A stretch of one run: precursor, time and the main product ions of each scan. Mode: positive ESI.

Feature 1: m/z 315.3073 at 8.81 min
	216.1644 = 100
	313.2122 = 100
	243.1018 = 82
	313.7918 = 78
	134.9983 = 73
	313.2668 = 71
	159.8952 = 37

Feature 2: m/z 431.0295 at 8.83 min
	226.9504 = 100
	429.3713 = 73
	158.9669 = 29
	362.9208 = 26
	212.1488 = 24
	90.9765 = 23
	245.0979 = 23
	429.3098 = 23
	429.2256 = 19
	291.8890 = 19
	144.0942 = 18
	294.9374 = 18
	361.0098 = 17
	428.4674 = 16

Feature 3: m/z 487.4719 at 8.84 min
	485.7959 = 100
	442.2266 = 78
	349.0085 = 76
	485.2865 = 74
	340.9551 = 72
	485.2963 = 68
	257.9732 = 57
	284.9108 = 57
	484.3840 = 54
	485.3488 = 54
	440.9011 = 46
	328.6776 = 38
	350.9406 = 14
	391.1150 = 12

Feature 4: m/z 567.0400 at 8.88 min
	226.9524 = 100
	362.9300 = 76
	430.9095 = 52
	558.4677 = 46
	158.9622 = 45
	294.8683 = 34
	148.1134 = 32
	282.2805 = 29
	290.2157 = 29
	501.3436 = 28
	430.2986 = 27
	458.9578 = 26
	564.4229 = 26
	481.2625 = 25

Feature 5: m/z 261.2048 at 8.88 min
	122.0316 = 100
	191.0588 = 100
	259.1026 = 90
	254.7618 = 78
	155.0289 = 74
	231.0890 = 71
	259.0741 = 64
	136.0200 = 53
	259.1478 = 47
	155.9022 = 19

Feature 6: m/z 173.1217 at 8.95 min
	161.1205 = 100
	91.9146 = 94
	113.0012 = 92
	125.1328 = 82
	78.0738 = 71
	84.0950 = 61

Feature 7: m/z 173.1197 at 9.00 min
	171.0631 = 100
	115.0558 = 45
	158.1160 = 43
	135.1022 = 42
	98.9600 = 33
	160.1115 = 32
	171.0955 = 19
	136.1218 = 12

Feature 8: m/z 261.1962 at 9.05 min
	87.8959 = 100
	259.2817 = 96
	133.0607 = 90
	133.0951 = 86
	259.1103 = 80
	208.0585 = 72
	259.0851 = 56

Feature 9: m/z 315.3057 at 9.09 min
	215.2558 = 100
	207.1731 = 97
	216.0068 = 86
	182.8883 = 78
	134.0776 = 76
	148.1522 = 73
	131.1217 = 69
	287.7632 = 69
	231.0860 = 64
	184.8905 = 63
	313.2180 = 58
	313.3765 = 58
	164.9343 = 53
	239.0517 = 37

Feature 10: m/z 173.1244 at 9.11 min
	145.0755 = 100
	156.1037 = 86
	157.0848 = 80
	158.9735 = 61

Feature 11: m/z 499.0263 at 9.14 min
	226.9520 = 100
	158.9643 = 76
	362.9236 = 73
	430.9162 = 33
	256.9745 = 25
	443.3081 = 24
	122.0933 = 24
	351.7472 = 22
	325.0915 = 20
	467.2963 = 20
	294.1994 = 19
	463.2829 = 19
	497.3318 = 19
	294.9302 = 18

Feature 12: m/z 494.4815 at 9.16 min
	362.9288 = 100
	381.3595 = 77
	236.9312 = 75
	492.8227 = 74
	166.8442 = 72
	455.6743 = 72
	135.9996 = 69
	326.8850 = 68
	492.3016 = 68
	226.9436 = 65
	491.3043 = 63
	429.3156 = 58
	430.9155 = 58
	447.2224 = 58

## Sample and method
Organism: Homo sapiens
Acquired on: maXis
Study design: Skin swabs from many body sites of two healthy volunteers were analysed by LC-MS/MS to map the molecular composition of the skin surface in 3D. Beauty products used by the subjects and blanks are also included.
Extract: ethanol-water (1:1)
Method: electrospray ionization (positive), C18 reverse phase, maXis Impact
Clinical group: healthy
Material: skin swab
Project: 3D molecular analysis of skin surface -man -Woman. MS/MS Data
